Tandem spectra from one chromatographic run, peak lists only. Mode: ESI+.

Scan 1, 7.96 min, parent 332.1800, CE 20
86.0969	999
84.0805	874

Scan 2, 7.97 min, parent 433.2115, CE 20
119.0855	999

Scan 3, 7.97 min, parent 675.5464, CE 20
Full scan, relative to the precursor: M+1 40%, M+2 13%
675.5458	496
184.0728	999

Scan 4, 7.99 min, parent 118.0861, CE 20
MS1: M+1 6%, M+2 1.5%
118.0865	999

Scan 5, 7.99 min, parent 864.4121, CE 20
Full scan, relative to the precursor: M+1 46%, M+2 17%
864.4078	999
690.3074	51
602.3129	39
576.2675	81
489.2289	66
418.1896	64

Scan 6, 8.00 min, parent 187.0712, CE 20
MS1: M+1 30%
130.0494	402
84.0446	999

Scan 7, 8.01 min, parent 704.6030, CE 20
702.5640	29
701.5637	23
185.0756	55
184.0730	999

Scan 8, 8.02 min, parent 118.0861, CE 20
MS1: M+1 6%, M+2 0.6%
118.0864	999

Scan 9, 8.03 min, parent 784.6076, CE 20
782.5682	392
184.0728	999

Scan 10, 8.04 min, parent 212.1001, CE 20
212.0944	999

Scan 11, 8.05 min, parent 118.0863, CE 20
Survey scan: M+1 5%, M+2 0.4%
118.0863	999

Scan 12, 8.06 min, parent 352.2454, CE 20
236.1678	35
235.1645	413
119.0902	55
118.0866	999

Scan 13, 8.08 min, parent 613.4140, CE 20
613.4172	421
496.3441	999

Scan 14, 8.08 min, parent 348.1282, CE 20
235.1647	374
137.0599	559
118.0865	999

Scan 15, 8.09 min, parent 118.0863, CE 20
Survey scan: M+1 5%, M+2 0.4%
118.0864	999

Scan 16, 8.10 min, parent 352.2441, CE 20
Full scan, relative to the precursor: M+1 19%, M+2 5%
236.1693	35
235.1649	357
119.0897	61
118.0863	999

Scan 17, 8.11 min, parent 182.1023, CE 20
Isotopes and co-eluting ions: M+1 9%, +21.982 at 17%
69.0337	999

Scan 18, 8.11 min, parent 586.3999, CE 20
469.3246	286
353.2473	107
352.2447	625
236.1664	175
235.1651	999
118.0865	134

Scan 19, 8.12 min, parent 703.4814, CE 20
701.5607	63
586.4066	42
469.3250	114
352.2444	169
235.1649	151
185.0758	53
184.0724	999

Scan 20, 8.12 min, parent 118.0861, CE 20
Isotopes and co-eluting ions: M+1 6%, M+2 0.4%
118.0862	999

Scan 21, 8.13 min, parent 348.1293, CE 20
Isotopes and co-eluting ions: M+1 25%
235.1645	358
138.0625	40
137.0592	590
118.0863	999

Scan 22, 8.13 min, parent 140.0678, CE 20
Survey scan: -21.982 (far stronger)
140.0676	999

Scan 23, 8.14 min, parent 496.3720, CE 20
478.3281	124
185.0760	55
184.0728	999
118.0861	45
104.1074	916
86.0970	42

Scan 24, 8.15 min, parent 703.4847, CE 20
701.5656	64
586.3975	59
470.3286	44
469.3229	136
353.2468	35
352.2449	238
235.1644	145
185.0771	47
184.0732	999

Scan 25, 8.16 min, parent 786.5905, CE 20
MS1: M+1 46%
784.5870	686
184.0729	999

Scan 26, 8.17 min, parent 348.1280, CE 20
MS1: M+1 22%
235.1646	308
138.0634	81
137.0597	817
118.0866	999

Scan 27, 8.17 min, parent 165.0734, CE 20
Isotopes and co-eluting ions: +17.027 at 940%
120.0809	999

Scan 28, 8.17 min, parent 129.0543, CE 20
84.0807	999

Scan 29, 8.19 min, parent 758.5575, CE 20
184.0725	999

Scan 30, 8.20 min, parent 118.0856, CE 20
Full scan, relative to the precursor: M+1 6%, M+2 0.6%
118.0865	999

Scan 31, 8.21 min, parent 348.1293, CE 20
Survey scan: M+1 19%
235.1650	152
138.0626	98
137.0596	999
118.0864	456

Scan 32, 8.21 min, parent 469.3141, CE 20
353.2488	47
352.2443	143
236.1676	130
235.1649	999
118.0864	487

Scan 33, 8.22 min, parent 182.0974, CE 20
69.0340	999

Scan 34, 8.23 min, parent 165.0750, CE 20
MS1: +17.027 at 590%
120.0817	999

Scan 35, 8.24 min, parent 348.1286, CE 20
235.1661	72
138.0627	88
137.0595	999
118.0863	233

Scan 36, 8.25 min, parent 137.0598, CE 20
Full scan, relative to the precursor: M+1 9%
137.0591	999

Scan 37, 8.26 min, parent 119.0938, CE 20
119.0896	56
118.0862	999

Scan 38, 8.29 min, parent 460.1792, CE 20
131.0895	77
130.0859	999

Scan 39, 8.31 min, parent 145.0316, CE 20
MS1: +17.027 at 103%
98.0969	999

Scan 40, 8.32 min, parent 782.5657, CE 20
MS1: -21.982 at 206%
782.5771	468
184.0725	999

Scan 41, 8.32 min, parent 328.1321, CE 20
166.0846	999

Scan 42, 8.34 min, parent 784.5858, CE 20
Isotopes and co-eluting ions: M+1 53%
784.5865	619
782.5709	329
184.0725	999

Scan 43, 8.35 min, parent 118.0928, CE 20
72.0810	999

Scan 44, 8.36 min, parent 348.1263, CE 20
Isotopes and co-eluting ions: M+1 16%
138.0626	74
137.0594	999
130.0870	33

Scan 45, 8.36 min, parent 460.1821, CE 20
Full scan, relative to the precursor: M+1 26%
130.0860	999

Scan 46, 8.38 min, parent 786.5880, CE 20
784.5877	667
783.5770	119
184.0726	999

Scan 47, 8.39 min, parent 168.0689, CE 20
120.0818	999

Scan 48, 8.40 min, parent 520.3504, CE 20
184.0733	999
104.1075	971
86.0962	80

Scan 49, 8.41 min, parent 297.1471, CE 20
168.0689	999
130.0858	555

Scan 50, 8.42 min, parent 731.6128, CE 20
731.6086	210
184.0726	999

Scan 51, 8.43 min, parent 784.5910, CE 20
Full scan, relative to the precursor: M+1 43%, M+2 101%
784.5837	669
782.5693	343
184.0726	999

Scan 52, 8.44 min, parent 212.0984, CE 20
212.0943	999

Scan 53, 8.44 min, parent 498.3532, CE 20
496.3398	999
478.3295	38
185.0757	29
184.0728	475
105.1103	33
104.1075	415
86.0967	32

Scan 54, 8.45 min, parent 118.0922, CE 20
72.0810	999

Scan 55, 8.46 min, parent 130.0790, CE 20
85.0843	53
84.0809	999
67.0541	28

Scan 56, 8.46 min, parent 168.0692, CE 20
168.0685	703
120.0818	999

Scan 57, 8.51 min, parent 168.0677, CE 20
168.0696	999
120.0807	966

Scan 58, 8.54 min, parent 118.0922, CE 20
72.0805	999

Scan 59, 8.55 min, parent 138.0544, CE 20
138.0544	999
94.0654	475

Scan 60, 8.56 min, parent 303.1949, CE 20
70.0650	999

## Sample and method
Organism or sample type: Homo sapiens
MS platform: Bruker Impact II QqTOF
Sample: material: serum; clinical group: compensated NAFLD-related cirrhosis; method: HILIC; SeQuant ZIC-pHILIC Column; Bruker Impact II QqTOF; chromatography: HILIC; SeQuant ZIC-pHILIC Column
Title: Cirrhosis-related metabolomics study
Accession: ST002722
